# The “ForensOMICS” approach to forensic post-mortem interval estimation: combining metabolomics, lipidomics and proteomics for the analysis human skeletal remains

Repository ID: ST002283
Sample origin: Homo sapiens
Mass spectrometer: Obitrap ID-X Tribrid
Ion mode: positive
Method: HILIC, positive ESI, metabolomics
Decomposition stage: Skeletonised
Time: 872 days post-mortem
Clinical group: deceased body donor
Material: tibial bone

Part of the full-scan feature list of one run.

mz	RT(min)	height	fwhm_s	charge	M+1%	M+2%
775.483	5.70	2.4e5	2	2	88	-
548.727	5.70	2.3e5	13	-	-	-
687.933	5.70	2.2e5	3	-	-	-
814.575	5.70	2.0e5	3	-	-	-
602.442	5.70	2.0e5	3	-	-	-
227.150	5.70	1.8e5	6	-	-	-
880.112	5.70	1.7e5	4	2	98	-
482.405	5.70	1.7e5	2	1	25	-
622.104	5.70	1.6e5	2	-	-	-
539.049	5.70	1.6e5	3	-	-	-
905.695	5.70	1.6e5	4	-	-	-
526.431	5.70	1.6e5	2	1	21	-
567.361	5.70	1.6e5	2	3	56	-
902.126	5.70	1.5e5	3	2	57	-
568.399	5.70	1.4e5	3	-	-	-
638.972	5.70	1.3e5	2	-	-	-
682.998	5.70	1.3e5	5	-	-	-
920.686	5.70	1.3e5	5	-	-	-
771.050	5.70	1.2e5	3	-	-	-
523.669	5.70	1.2e5	2	-	-	-
300.201	5.70	1.2e5	37	-	-	-
924.138	5.70	1.1e5	3	-	-	-
553.724	5.70	1.1e5	4	-	-	-
332.331	5.70	1.1e5	4	-	-	-
722.509	5.70	1.1e5	3	-	-	-
817.643	5.70	1.1e5	6	-	-	-
612.426	5.70	1.1e5	3	-	-	-
524.374	5.70	1.1e5	3	-	-	-
666.422	5.70	1.0e5	2	-	-	-
793.064	5.70	1.0e5	3	-	-	-
612.503	5.70	9.5e4	10	-	-	-
512.415	5.70	9.3e4	3	-	-	-
427.218	5.70	8.9e4	5	-	-	-
371.228	5.70	8.9e4	3	-	-	-
965.716	5.70	8.9e4	2	-	-	-
710.447	5.70	8.7e4	2	-	-	-
708.511	5.70	8.5e4	3	-	-	-
848.514	5.70	8.5e4	2	-	-	-
128.082	5.70	8.4e4	6	-	-	-
624.956	5.70	8.1e4	3	-	-	-
386.276	5.70	8.1e4	6	-	-	-
600.382	5.70	7.8e4	2	-	-	-
284.206	5.70	7.6e4	5	-	-	-
804.488	5.70	7.6e4	2	-	-	-
651.789	5.70	7.5e4	5	-	-	-
540.446	5.70	6.9e4	6	-	-	-
125.071	5.70	6.8e4	5	-	-	-
833.638	5.70	6.8e4	3	-	-	-
710.494	5.70	6.3e4	2	-	-	-
217.105	5.70	5.8e4	6	-	-	-
909.622	5.70	5.8e4	6	2	108	-
640.402	5.70	5.6e4	9	3	110	-
745.586	5.70	5.5e4	6	-	-	-
666.130	5.72	6.2e4	9	-	-	-
127.086	5.73	1.9e5	4	-	-	-
368.193	5.73	1.1e5	7	-	-	-
312.155	5.73	9.0e4	10	-	-	-
137.045	5.75	9.3e4	6	-	-	-
390.175	5.76	8.4e4	8	-	-	-
401.203	5.77	1.7e5	11	1	24	-
127.086	5.80	4.2e5	5	-	-	-
187.180	5.80	2.8e5	7	1	18	-
621.769	5.80	1.3e5	2	-	-	-
749.037	5.80	1.1e5	8	-	-	-
282.181	5.80	1.1e5	5	-	-	-
483.878	5.80	1.0e5	8	-	-	-
231.145	5.80	9.7e4	5	-	-	-
206.117	5.80	9.2e4	8	-	-	-
203.102	5.80	7.8e4	6	-	-	-
214.118	5.80	7.5e4	8	-	-	-
690.995	5.80	7.4e4	9	-	-	-
946.152	5.80	6.4e4	8	-	-	-
230.175	5.80	5.9e4	8	-	-	-
190.118	5.80	5.6e4	5	-	-	-
866.598	5.80	5.4e4	3	-	-	-
146.081	5.81	3.3e5	6	1	9	-
146.117	5.81	2.7e5	7	-	-	-
173.459	5.81	1.9e5	2	-	-	-
423.185	5.81	7.1e4	9	-	-	-
293.113	5.83	1.0e5	5	-	-	-
225.084	5.83	8.8e4	9	-	-	-
513.386	5.86	3.7e5	4	-	-	-
160.133	5.86	2.7e5	6	-	-	-
202.180	5.86	2.7e5	6	1	13	-
712.507	5.86	2.5e5	5	-	-	-
118.086	5.86	2.0e5	18	-	-	-
690.494	5.86	2.0e5	5	-	-	-
756.533	5.86	1.9e5	4	-	-	-
821.569	5.86	1.7e5	13	2	79	-
534.052	5.86	1.7e5	2	-	-	-
528.406	5.86	1.4e5	4	-	-	-
964.712	5.86	1.4e5	5	-	-	-
571.308	5.86	1.3e5	7	1	24	-
349.183	5.86	1.2e5	2	-	-	-
163.123	5.86	1.2e5	7	-	-	-
570.457	5.86	1.1e5	4	-	-	-
773.617	5.86	1.0e5	2	-	-	-
169.097	5.86	1.0e5	7	-	-	-
539.383	5.86	1.0e5	12	-	-	-
622.441	5.86	1.0e5	13	-	-	-
863.535	5.86	9.2e4	5	-	-	-
923.636	5.86	9.1e4	9	-	-	-
800.559	5.86	9.1e4	9	2	59	-
437.236	5.86	8.7e4	2	-	-	-
583.409	5.86	8.7e4	12	-	-	-
173.164	5.86	7.7e4	7	-	-	-
481.262	5.86	7.5e4	5	-	-	-
735.022	5.86	7.2e4	2	-	-	-
651.120	5.86	7.1e4	10	-	-	-
815.076	5.86	7.0e4	6	-	-	-
198.148	5.86	6.4e4	7	-	-	-
892.541	5.86	5.9e4	3	-	-	-
580.930	5.86	5.7e4	6	-	-	-
274.201	5.86	5.7e4	6	-	-	-
298.034	5.87	9.4e4	6	-	-	-
221.982	5.88	8.1e4	7	-	-	-
483.832	5.88	7.0e4	7	-	-	-
335.132	5.89	9.4e4	8	-	-	-
159.112	5.89	7.0e4	8	-	-	-
194.117	5.91	2.2e5	9	-	-	-
313.150	5.92	5.8e4	8	-	-	-
156.102	5.93	1.5e5	9	-	-	-
166.072	5.96	5.3e5	6	1	10	-
126.055	5.96	5.1e5	16	-	-	-
548.392	5.96	2.6e5	3	-	-	-
731.959	5.96	2.0e5	3	-	-	-
592.419	5.96	1.6e5	7	3	101	-
408.185	5.96	1.5e5	11	-	-	-
511.326	5.96	1.2e5	5	-	-	-
949.721	5.96	1.1e5	3	1	41	-
549.061	5.96	1.1e5	3	-	-	-
120.055	5.96	9.6e4	5	-	-	-
429.198	5.96	9.1e4	3	-	-	-
665.796	5.96	6.3e4	7	-	-	-
668.982	5.96	5.6e4	5	-	-	-
571.930	5.97	6.1e5	3	1	13	-
689.491	5.97	6.0e5	3	-	-	-
711.504	5.97	5.8e5	3	2	74	-
527.402	5.97	5.6e5	3	-	-	-
557.412	5.97	5.4e5	3	2	58	-
733.517	5.97	4.9e5	3	-	-	-
792.060	5.97	4.8e5	3	2	60	-
814.073	5.97	3.9e5	3	-	-	-
755.530	5.97	3.5e5	7	2	103	-
616.457	5.97	3.3e5	3	-	-	-
777.543	5.97	3.0e5	3	2	86	-
857.598	5.97	3.0e5	2	1	42	-
835.585	5.97	2.9e5	7	-	-	-
709.444	5.97	2.8e5	2	1	34	-
563.068	5.97	2.5e5	9	1	29	-
904.691	5.97	2.4e5	7	-	-	-
535.901	5.97	2.4e5	3	2	40	-
879.611	5.97	2.4e5	2	1	46	-
491.374	5.97	2.4e5	3	-	-	-
992.744	5.97	2.3e5	2	1	66	-
577.743	5.97	2.3e5	2	1	32	-
775.985	5.97	2.2e5	2	-	-	-
799.556	5.97	2.1e5	3	-	-	-
816.639	5.97	2.1e5	7	1	49	-
772.613	5.97	1.9e5	3	-	-	-
624.455	5.97	1.8e5	6	-	-	-
668.481	5.97	1.8e5	26	-	-	-
483.376	5.97	1.8e5	3	-	-	-
477.309	5.97	1.7e5	3	-	-	-
513.888	5.97	1.7e5	4	-	-	-
533.717	5.97	1.7e5	10	-	-	-
599.881	5.97	1.6e5	2	2	51	-
451.180	5.97	1.6e5	3	-	-	-
721.506	5.97	1.6e5	3	-	-	-
555.353	5.97	1.5e5	7	2	63	-
727.025	5.97	1.5e5	3	-	-	-
876.660	5.97	1.5e5	9	-	-	-
744.582	5.97	1.5e5	2	-	-	-
640.535	5.97	1.5e5	3	-	-	-
728.588	5.97	1.5e5	7	1	58	-
843.582	5.97	1.4e5	2	1	58	-
607.094	5.97	1.4e5	3	3	119	-
901.624	5.97	1.4e5	3	1	72	-
369.177	5.97	1.4e5	10	-	-	-
493.984	5.97	1.4e5	3	-	-	-
861.669	5.97	1.3e5	2	-	-	-
597.749	5.97	1.3e5	2	-	-	-
469.360	5.97	1.3e5	2	-	-	-
832.634	5.97	1.3e5	3	-	-	-
349.183	5.97	1.3e5	2	-	-	-
964.713	5.97	1.2e5	2	1	71	-
622.104	5.97	1.2e5	9	-	-	-
423.275	5.97	1.2e5	3	-	-	-
568.734	5.97	1.2e5	2	-	-	-
583.409	5.97	1.1e5	2	-	-	-
578.413	5.97	1.1e5	3	3	66	-
171.112	5.97	1.1e5	13	-	-	-
865.595	5.97	1.1e5	3	2	71	-
740.463	5.97	1.1e5	7	-	-	-
636.445	5.97	1.0e5	5	3	103	-
611.387	5.97	1.0e5	6	-	-	-
653.413	5.97	1.0e5	2	-	-	-
533.842	5.97	1.0e5	2	-	-	-
393.210	5.97	1.0e5	3	-	-	-
508.993	5.97	9.9e4	2	-	-	-
